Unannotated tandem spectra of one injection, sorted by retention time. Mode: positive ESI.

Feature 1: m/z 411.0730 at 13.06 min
'147.079','91'|'161.064','156'
'173.092','101'|'175.111','114'
'185.134','151'|'187.078','117'
'189.052','330'|'199.100','123'
'207.055','92'|'213.083','103'
'225.132','114'|'229.141','139'
'255.085','143'|'257.155','104'
'265.135','112'|'267.121','404'
'268.089','125'|'269.087','193'
'270.141','131'|'283.141','661'
'284.165','133'|'285.143','1000'
'286.196','198'|'287.191','372'
'295.221','91'|'297.165','126'
'307.126','110'|'325.128','153'
'339.219','312'|'340.241','159'
'381.290','249'|'382.298','96'
'391.253','341'|'392.255','348'
'393.308','768'|'394.252','198'

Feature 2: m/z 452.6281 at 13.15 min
'172.213','71'|'184.224','65'
'312.362','1000'|'313.385','227'
'314.348','26'

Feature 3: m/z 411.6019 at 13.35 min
'173.062','82'|'174.089','23'
'175.056','33'|'189.077','24'
'191.076','241'|'213.125','64'
'215.173','148'|'227.114','28'
'229.132','25'|'231.087','28'
'267.079','78'|'269.121','47'
'270.157','25'|'295.190','22'
'309.226','25'|'323.182','36'
'393.269','1000'|'394.247','235'
'395.306','112'

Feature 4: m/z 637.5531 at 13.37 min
'257.897','311'|'310.248','214'
'320.180','435'|'321.219','504'
'336.241','218'|'337.149','301'
'339.230','529'|'340.178','543'
'367.153','554'|'385.147','417'
'443.428','180'|'450.304','238'
'507.335','183'|'520.334','307'
'554.782','307'|'559.303','205'
'561.053','204'|'564.295','180'
'583.334','187'|'592.312','400'
'601.366','393'|'602.259','191'
'603.329','289'|'605.805','299'
'606.810','579'|'607.346','189'
'608.304','310'|'617.459','181'
'618.334','901'|'619.288','1000'
'619.462','379'|'620.176','371'
'620.482','263'|'620.682','254'
'621.247','344'|'621.451','327'

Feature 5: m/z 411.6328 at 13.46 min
'173.035','69'|'175.075','57'
'187.209','21'|'189.125','32'
'191.085','150'|'192.064','34'
'201.109','38'|'211.041','21'
'213.085','53'|'215.157','84'
'231.166','45'|'267.109','42'
'268.136','28'|'269.193','43'
'271.133','24'|'287.096','25'
'297.028','23'|'309.222','51'
'310.166','23'|'323.176','30'
'327.155','43'|'341.154','21'
'375.294','33'|'392.274','23'
'393.300','1000'|'394.289','261'
'395.292','135'

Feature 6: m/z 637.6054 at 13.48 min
'258.135','64'|'319.259','115'
'321.204','184'|'337.218','245'
'338.229','109'|'339.189','469'
'340.215','72'|'377.272','79'
'379.315','77'|'380.309','93'
'381.164','231'|'463.323','1000'
'464.305','173'|'465.233','80'
'479.330','62'|'491.308','980'
'492.320','237'|'493.281','60'
'505.291','77'|'591.439','80'
'599.269','98'|'600.330','74'
'601.250','127'|'603.391','77'
'606.360','57'|'607.351','65'
'617.245','88'|'617.455','195'
'618.343','70'|'619.417','791'
'620.401','436'|'621.324','102'
'621.521','75'|'627.866','64'
'633.415','64'|'635.472','108'

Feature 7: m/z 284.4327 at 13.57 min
'110.917','110'|'125.075','173'
'127.116','77'|'129.111','75'
'130.112','83'|'134.075','117'
'149.040','204'|'151.117','138'
'157.023','195'|'159.161','161'
'163.106','124'|'165.087','105'
'173.053','152'|'181.198','73'
'182.928','109'|'184.116','75'
'197.203','90'|'199.118','88'
'201.142','70'|'213.181','173'
'214.166','139'|'215.124','100'
'224.962','132'|'240.241','87'
'243.866','114'|'247.272','741'
'248.206','315'|'264.196','167'
'265.220','1000'|'266.274','183'
'267.210','85'

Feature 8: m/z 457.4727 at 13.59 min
'173.050','73'|'207.131','75'
'255.180','312'|'257.163','112'
'271.212','79'|'281.109','144'
'282.117','75'|'283.141','353'
'297.165','165'|'301.134','248'
'313.163','106'|'315.117','164'
'323.201','73'|'329.256','168'
'331.225','143'|'333.174','117'
'337.296','116'|'365.276','90'
'369.187','89'|'379.255','201'
'381.223','148'|'383.254','592'
'384.284','136'|'389.244','110'
'397.265','203'|'407.271','1000'
'408.255','247'|'413.321','228'
'415.148','134'|'415.356','83'
'421.296','128'|'425.307','930'
'426.282','342'|'438.197','135'
'439.304','544'|'440.314','139'

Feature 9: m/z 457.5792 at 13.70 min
'188.112','239'|'207.050','97'
'276.239','148'|'281.087','96'
'283.117','192'|'284.113','112'
'287.027','97'|'301.087','149'
'313.190','99'|'315.252','131'
'328.390','91'|'331.208','101'
'339.223','91'|'359.138','95'
'361.174','98'|'366.231','117'
'368.350','135'|'383.238','190'
'395.251','154'|'401.166','172'
'405.222','154'|'407.254','489'
'415.294','104'|'416.201','151'
'420.170','136'|'421.233','107'
'423.241','124'|'425.323','697'
'426.275','210'|'436.033','83'
'438.306','1000'|'439.026','160'
'439.287','815'|'440.239','349'
'441.260','149'|'447.805','89'

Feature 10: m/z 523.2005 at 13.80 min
'207.022','217'|'271.116','187'
'283.055','232'|'289.084','284'
'294.330','603'|'297.241','343'
'308.179','215'|'339.297','261'
'340.400','257'|'341.300','257'
'366.241','312'|'375.431','212'
'377.234','246'|'384.084','221'
'396.362','177'|'419.235','694'
'420.320','532'|'426.362','268'
'433.007','227'|'433.296','662'
'434.354','1000'|'435.354','348'
'437.132','230'|'463.102','290'
'463.289','301'|'465.297','256'
'473.772','189'|'476.503','213'
'477.368','356'|'483.591','338'
'489.370','491'|'495.169','220'
'503.189','484'|'504.378','215'
'505.324','634'|'505.483','191'

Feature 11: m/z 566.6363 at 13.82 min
'233.052','23'|'246.998','25'
'254.144','43'|'341.332','1000'
'342.301','177'|'358.854','27'
'359.332','35'|'381.266','28'
'385.713','98'|'386.253','115'
'386.746','88'|'387.255','817'
'387.737','452'|'388.218','442'
'388.708','109'|'389.678','27'
'415.213','50'|'416.174','21'
'417.274','22'|'433.253','32'
'434.231','26'|'435.256','21'
'489.152','22'|'507.310','60'
'508.250','43'|'509.252','58'
'511.301','22'|'512.071','22'
'547.285','39'

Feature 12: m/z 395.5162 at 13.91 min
'185.112','32'|'197.112','31'
'199.130','47'|'211.169','37'
'215.175','45'|'223.112','36'
'227.154','37'|'229.128','33'
'237.156','45'|'241.158','92'
'251.152','328'|'252.218','49'
'253.150','79'|'255.185','32'
'267.169','41'|'269.176','357'
'270.240','93'|'271.209','150'
'279.189','44'|'283.198','68'
'293.186','354'|'294.187','94'
'295.173','47'|'297.107','78'
'299.190','35'|'307.258','181'
'308.208','49'|'311.213','1000'
'312.234','251'|'313.166','31'
'325.230','187'|'335.245','89'
'337.302','44'|'339.211','53'
'377.277','911'|'378.298','306'

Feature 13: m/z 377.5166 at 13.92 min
'129.088','122'|'131.082','84'
'142.132','114'|'149.138','86'
'155.165','184'|'157.113','715'
'158.072','139'|'159.100','1000'
'160.051','93'|'169.069','81'
'171.106','809'|'172.115','105'
'183.118','184'|'185.097','129'
'195.066','154'|'197.133','503'
'199.133','204'|'211.082','284'
'213.112','85'|'223.076','241'
'225.112','118'|'237.153','155'
'251.182','565'|'252.220','192'
'253.110','469'|'269.236','130'
'279.204','88'|'283.120','116'
'293.184','858'|'294.203','292'
'295.253','83'|'297.223','102'
'307.176','187'|'321.188','92'
'335.176','85'|'361.334','89'

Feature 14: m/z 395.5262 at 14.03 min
'197.093','39'|'199.067','45'
'211.110','52'|'213.120','35'
'215.156','43'|'223.158','40'
'225.169','40'|'227.186','67'
'237.127','60'|'241.126','121'
'251.191','304'|'252.128','57'
'253.208','86'|'255.136','38'
'265.178','55'|'267.187','67'
'269.180','472'|'270.203','98'
'271.176','94'|'279.206','51'
'281.215','34'|'283.257','95'
'293.234','405'|'294.192','136'
'295.176','45'|'297.227','61'
'307.208','135'|'308.212','85'
'311.188','1000'|'312.211','262'
'325.175','126'|'326.260','66'
'335.192','102'|'337.240','70'
'377.307','972'|'378.294','259'

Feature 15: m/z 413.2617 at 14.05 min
'173.089','70'|'175.126','62'
'191.081','55'|'195.139','51'
'199.138','83'|'201.145','59'
'227.198','48'|'229.204','57'
'231.146','56'|'239.162','59'
'241.161','54'|'251.187','91'
'255.192','68'|'267.215','110'
'269.152','164'|'271.200','65'
'283.261','65'|'285.182','220'
'287.155','273'|'288.188','57'
'299.189','50'|'305.237','60'
'309.181','79'|'311.228','53'
'313.220','68'|'323.199','93'
'327.176','101'|'341.215','190'
'365.257','55'|'375.292','111'
'376.259','51'|'383.320','127'
'393.295','1000'|'394.284','330'
'395.322','443'|'396.356','114'

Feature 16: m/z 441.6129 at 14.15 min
'183.053','112'|'187.052','122'
'191.046','98'|'200.022','93'
'217.030','101'|'231.101','139'
'242.897','95'|'249.022','97'
'259.141','94'|'261.130','428'
'275.084','134'|'283.081','176'
'284.253','90'|'285.181','134'
'295.366','98'|'299.124','92'
'306.795','108'|'312.252','97'
'315.157','189'|'316.242','95'
'330.252','102'|'343.240','148'
'346.355','120'|'371.272','149'
'376.224','154'|'386.834','90'
'394.366','105'|'395.285','205'
'396.251','138'|'397.346','181'
'422.263','302'|'422.410','96'
'423.374','1000'|'424.373','748'
'425.187','116'|'425.370','140'

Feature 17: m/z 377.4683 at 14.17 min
'128.081','74'|'129.070','118'
'145.145','104'|'155.157','102'
'157.087','541'|'158.014','96'
'159.058','161'|'171.098','325'
'183.105','156'|'185.069','245'
'195.115','127'|'197.089','393'
'199.022','102'|'208.147','106'
'211.067','89'|'213.117','139'
'223.060','96'|'225.110','157'
'227.162','96'|'236.048','77'
'237.075','90'|'248.970','95'
'250.075','191'|'251.154','691'
'252.123','168'|'253.144','407'
'265.158','72'|'269.125','73'
'283.181','148'|'292.903','85'
'293.229','1000'|'294.231','128'
'297.213','98'|'307.223','226'
'335.302','89'|'359.298','83'

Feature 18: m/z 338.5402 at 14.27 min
'106.035','63'|'133.118','38'
'134.095','1000'|'135.129','92'
'170.110','25'|'226.146','33'
'252.138','57'|'266.153','208'
'267.161','789'|'268.137','83'
'282.217','65'|'321.299','22'

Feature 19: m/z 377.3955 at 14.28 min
'109.062','45'|'157.062','96'
'159.074','83'|'169.033','43'
'171.127','87'|'172.098','49'
'183.064','168'|'185.164','65'
'195.088','81'|'197.075','245'
'209.093','91'|'211.111','70'
'213.109','90'|'223.106','107'
'225.053','45'|'227.143','85'
'237.129','114'|'241.158','55'
'249.196','67'|'250.214','47'
'251.151','468'|'252.140','80'
'253.133','287'|'265.161','144'
'269.318','46'|'279.084','62'
'283.247','143'|'293.185','1000'
'294.190','229'|'295.135','44'
'297.223','188'|'305.160','58'
'307.246','127'|'309.301','80'
'321.271','62'|'335.251','71'

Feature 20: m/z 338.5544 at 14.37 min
'106.143','26'|'134.101','1000'
'135.102','66'|'142.175','30'
'156.143','40'|'170.168','51'
'171.175','22'|'184.126','29'
'194.116','20'|'210.151','62'
'226.172','88'|'227.043','48'
'227.202','28'|'252.270','46'
'253.935','30'|'254.171','20'
'256.281','23'|'266.197','230'
'267.161','504'|'268.130','172'
'280.195','131'|'281.226','52'
'282.208','71'|'294.084','21'
'295.225','51'|'321.041','23'

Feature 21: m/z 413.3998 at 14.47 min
'146.998','53'|'170.978','175'
'173.045','53'|'175.048','46'
'188.917','163'|'191.065','78'
'198.990','48'|'213.049','54'
'215.030','53'|'217.103','83'
'227.197','48'|'229.149','95'
'239.077','66'|'243.138','70'
'249.139','98'|'267.159','78'
'269.146','160'|'285.238','121'
'286.116','101'|'287.135','61'
'299.262','55'|'301.152','1000'
'302.137','141'|'311.281','66'
'325.318','47'|'327.173','63'
'335.239','46'|'337.208','51'
'365.254','54'|'367.262','101'
'375.291','69'|'383.245','65'
'393.294','914'|'394.303','280'
'395.269','300'|'396.281','81'

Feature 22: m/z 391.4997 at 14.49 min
'113.034','35'|'149.006','1000'
'150.032','47'|'166.991','233'
'195.100','28'|'259.862','38'
'260.926','33'|'261.180','24'
'265.109','22'|'267.070','41'
'268.133','104'|'269.155','25'
'279.099','279'|'279.993','23'
'313.119','37'

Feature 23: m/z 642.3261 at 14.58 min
'196.123','22'|'232.083','22'
'283.262','59'|'461.323','27'
'465.500','22'|'521.316','1000'
'522.309','341'|'523.443','93'
'581.194','183'|'582.173','59'
'583.372','21'|'584.278','25'
'594.836','25'|'598.246','24'
'604.670','22'|'605.435','179'
'606.402','90'|'608.397','21'
'610.265','22'|'622.362','28'
'623.407','21'|'624.301','23'
'631.304','22'|'631.825','32'

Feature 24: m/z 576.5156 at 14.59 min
'209.961','457'|'210.803','285'
'239.272','361'|'294.179','201'
'310.303','256'|'313.147','725'
'319.241','226'|'364.303','352'
'371.084','314'|'373.115','275'
'383.147','201'|'385.337','419'
'389.313','263'|'396.116','242'
'404.086','284'|'405.116','353'
'421.309','252'|'422.491','212'
'444.991','321'|'447.315','628'
'486.366','222'|'494.241','210'
'517.456','460'|'529.454','567'
'531.281','507'|'557.084','295'
'557.477','742'|'559.434','643'
'560.423','204'|'565.742','585'
'566.291','610'|'566.533','647'
'566.686','269'|'568.592','1000'
'569.124','291'|'574.491','567'

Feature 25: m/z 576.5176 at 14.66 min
'232.094','178'|'249.230','282'
'276.237','134'|'277.096','380'
'295.146','368'|'307.212','165'
'322.201','128'|'378.195','157'
'389.248','150'|'392.283','165'
'393.239','603'|'405.115','206'
'425.805','174'|'429.323','153'
'439.191','136'|'447.254','203'
'448.411','270'|'478.427','160'
'486.399','129'|'503.418','136'
'529.342','318'|'529.806','205'
'531.317','205'|'532.493','197'
'542.492','145'|'554.772','129'
'556.325','291'|'557.355','1000'
'558.423','456'|'559.281','570'
'559.448','128'|'560.428','218'
'565.218','145'|'565.809','171'
'566.308','401'|'574.481','642'

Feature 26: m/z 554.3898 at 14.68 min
'177.075','103'|'239.090','113'
'259.212','145'|'270.230','168'
'283.299','122'|'297.183','150'
'299.325','144'|'304.085','111'
'326.261','119'|'327.183','412'
'335.015','102'|'371.148','172'
'381.064','113'|'382.085','108'
'391.242','137'|'429.296','173'
'437.341','112'|'452.366','121'
'455.536','152'|'466.253','119'
'475.304','100'|'482.320','150'
'496.041','109'|'499.488','107'
'512.437','101'|'519.329','144'
'534.674','152'|'535.021','131'
'535.369','268'|'536.382','254'
'537.450','229'|'538.554','119'
'543.819','265'|'544.331','182'
'546.339','125'|'552.504','1000'

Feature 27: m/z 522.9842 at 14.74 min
'270.303','953'|'271.234','105'
'272.283','40'|'283.117','29'
'285.084','22'|'298.333','1000'
'299.319','209'|'300.370','36'
'331.037','27'|'365.170','49'
'393.210','22'|'395.147','25'
'399.173','49'|'410.710','20'
'444.209','28'|'461.357','43'
'476.397','35'|'503.151','30'
'504.487','36'

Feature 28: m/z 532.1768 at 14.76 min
'171.045','202'|'195.041','218'
'275.960','215'|'282.169','303'
'300.210','237'|'321.144','216'
'331.190','268'|'335.174','225'
'349.161','1000'|'350.109','231'
'355.330','236'|'359.141','262'
'361.338','215'|'363.317','296'
'382.678','307'|'389.395','205'
'394.340','228'|'400.324','254'
'409.324','245'|'449.210','188'
'468.929','193'|'485.257','319'
'487.200','417'|'488.338','196'
'489.361','297'|'497.083','202'
'500.213','273'|'503.304','272'
'512.279','347'|'512.449','214'
'513.269','330'|'513.522','214'
'514.315','388'|'515.356','372'
'521.779','338'|'530.436','960'

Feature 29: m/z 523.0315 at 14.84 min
'161.112','29'|'235.053','39'
'254.022','36'|'265.209','42'
'268.186','47'|'270.313','739'
'271.246','146'|'283.103','30'
'298.358','1000'|'334.685','33'
'350.294','32'|'377.178','34'
'394.181','37'|'395.255','69'
'399.214','88'|'409.084','32'
'410.366','34'|'411.428','28'
'424.215','28'|'433.346','37'
'434.366','30'|'438.322','30'
'449.280','45'|'455.275','32'
'461.281','31'|'463.196','55'
'465.230','40'|'478.396','30'
'503.342','42'|'504.143','32'
'504.673','33'|'504.964','34'
'505.316','169'|'506.405','122'
'512.679','43'|'521.522','49'

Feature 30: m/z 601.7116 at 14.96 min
'174.022','281'|'175.991','301'
'213.178','320'|'285.898','223'
'293.241','411'|'342.209','340'
'360.209','450'|'362.181','639'
'403.116','237'|'405.271','275'
'411.272','565'|'412.834','255'
'418.022','434'|'419.309','1000'
'434.277','503'|'444.490','269'
'458.241','227'|'463.209','229'
'469.360','271'|'473.711','327'
'486.085','509'|'500.303','231'
'517.183','451'|'524.522','326'
'543.522','284'|'555.428','257'
'557.384','608'|'557.685','417'
'558.334','238'|'565.209','497'
'568.230','507'|'578.178','396'
'582.329','951'|'582.964','247'
'583.495','777'|'589.241','653'

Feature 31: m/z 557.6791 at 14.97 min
'247.897','184'|'271.303','169'
'303.209','207'|'305.135','300'
'315.303','244'|'329.199','171'
'339.303','381'|'348.366','209'
'371.044','165'|'379.366','515'
'401.147','177'|'402.451','222'
'431.221','1000'|'456.235','614'
'471.341','626'|'473.153','217'
'485.897','309'|'494.352','220'
'499.203','577'|'505.022','413'
'506.224','196'|'510.491','165'
'512.181','335'|'513.408','407'
'515.209','219'|'519.460','171'
'537.323','289'|'538.397','269'
'539.459','464'|'539.900','270'
'540.374','279'|'551.716','278'
'552.678','605'|'553.230','588'
'554.313','196'|'554.805','204'

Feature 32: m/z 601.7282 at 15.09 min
'221.979','1000'|'222.982','117'
'255.990','21'|'265.047','37'
'284.116','21'|'329.118','20'
'333.167','28'|'367.366','22'
'377.276','87'|'378.256','22'
'393.087','25'|'395.174','21'
'415.151','75'|'450.242','29'
'456.357','25'|'467.192','37'
'471.417','28'|'483.395','23'
'485.272','23'|'542.281','22'
'547.381','34'|'553.522','32'
'564.413','20'|'573.460','22'
'582.493','175'|'582.756','22'
'583.474','63'|'584.370','86'
'585.474','42'

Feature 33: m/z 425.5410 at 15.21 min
'121.140','101'|'161.131','92'
'168.069','128'|'173.111','131'
'217.083','126'|'228.165','180'
'239.074','123'|'243.207','106'
'244.141','90'|'247.224','91'
'267.148','91'|'297.242','117'
'299.176','257'|'302.205','154'
'302.840','101'|'313.325','125'
'315.158','146'|'325.075','174'
'326.190','117'|'337.256','173'
'341.193','139'|'365.161','166'
'367.201','294'|'367.401','97'
'368.247','143'|'369.114','208'
'379.290','204'|'380.321','109'
'391.088','117'|'393.191','133'
'396.360','144'|'406.282','136'
'407.362','1000'|'408.276','368'
'409.356','167'|'416.211','92'

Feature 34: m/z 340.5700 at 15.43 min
'102.121','668'|'107.071','292'
'111.125','272'|'121.079','199'
'123.108','167'|'128.107','127'
'130.120','115'|'135.090','316'
'138.076','90'|'144.120','337'
'148.022','86'|'149.110','289'
'170.985','189'|'172.129','273'
'177.071','200'|'180.116','66'
'185.143','65'|'190.958','101'
'200.193','515'|'213.147','115'
'214.133','640'|'228.230','940'
'242.238','1000'|'243.155','69'
'256.214','507'|'261.147','78'
'270.319','420'|'283.103','110'
'284.291','381'|'296.273','70'
'298.258','330'|'303.267','103'
'312.179','181'|'321.298','140'
'322.147','92'|'322.400','108'

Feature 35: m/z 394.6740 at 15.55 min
'117.144','28'|'118.068','24'
'134.110','1000'|'135.091','57'
'282.217','52'|'308.297','26'
'309.265','40'|'322.241','222'
'323.230','410'|'324.228','45'

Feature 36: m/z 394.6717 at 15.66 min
'134.101','1000'|'135.085','87'
'252.172','33'|'267.151','25'
'268.154','77'|'269.161','27'
'282.193','60'|'308.177','22'
'309.207','30'|'322.250','263'
'323.222','354'|'324.230','99'
'337.224','21'

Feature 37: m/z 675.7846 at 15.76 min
'218.055','77'|'231.944','102'
'254.079','84'|'263.063','123'
'265.240','63'|'336.154','1000'
'337.177','327'|'350.185','501'
'351.056','64'|'354.154','202'
'368.278','95'|'392.085','83'
'419.079','137'|'449.249','166'
'463.255','279'|'481.283','95'
'541.301','345'|'542.322','118'
'543.386','63'|'545.525','66'
'549.260','502'|'550.295','102'
'563.315','655'|'564.152','208'
'587.483','527'|'588.395','216'
'589.307','125'|'601.240','67'
'602.419','63'|'615.476','112'
'617.395','99'|'631.266','71'
'636.361','68'|'639.360','145'
'657.527','100'|'659.387','106'

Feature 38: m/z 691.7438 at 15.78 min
'236.110','253'|'336.161','251'
'350.135','1000'|'351.082','216'
'368.204','192'|'412.277','688'
'414.216','108'|'417.164','115'
'430.202','263'|'435.202','277'
'463.217','199'|'464.253','313'
'473.241','176'|'477.266','126'
'480.399','512'|'490.309','186'
'491.209','117'|'495.260','121'
'498.341','263'|'518.489','118'
'519.246','314'|'563.238','833'
'564.302','195'|'571.340','120'
'577.249','697'|'578.266','155'
'603.438','177'|'616.395','118'
'645.588','204'|'647.417','238'
'656.397','140'|'662.388','177'
'672.373','259'|'673.459','172'
'675.269','110'|'689.576','149'

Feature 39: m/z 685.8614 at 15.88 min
'203.085','198'|'221.120','244'
'383.147','238'|'402.116','145'
'428.365','90'|'431.198','169'
'456.399','148'|'474.397','165'
'481.273','134'|'489.282','354'
'497.335','151'|'505.397','119'
'515.319','448'|'528.301','216'
'543.522','91'|'548.679','84'
'560.428','137'|'616.961','201'
'617.412','251'|'618.427','238'
'618.642','122'|'625.365','188'
'640.233','536'|'640.896','97'
'641.336','192'|'642.275','303'
'648.397','107'|'649.334','175'
'651.459','189'|'654.359','252'
'659.397','147'|'666.523','193'
'667.615','1000'|'669.341','102'
'670.336','99'|'683.330','357'

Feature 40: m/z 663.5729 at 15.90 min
'336.150','59'|'449.241','25'
'495.261','251'|'496.298','165'
'549.308','66'|'550.373','22'
'551.287','745'|'552.214','246'
'552.428','28'|'553.213','21'
'607.318','1000'|'607.972','36'
'608.306','190'

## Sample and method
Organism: Fungi
Mass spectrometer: amaZon X
Preparation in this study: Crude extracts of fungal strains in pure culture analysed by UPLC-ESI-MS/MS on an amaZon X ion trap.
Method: UPLC-ESI-MS/MS, amaZon X
Material: crude extract of pure fungal culture
Setting: root endosphere isolate
Data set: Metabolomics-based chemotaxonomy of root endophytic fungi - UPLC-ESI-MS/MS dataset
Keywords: Endophytes, Fungi
Accession: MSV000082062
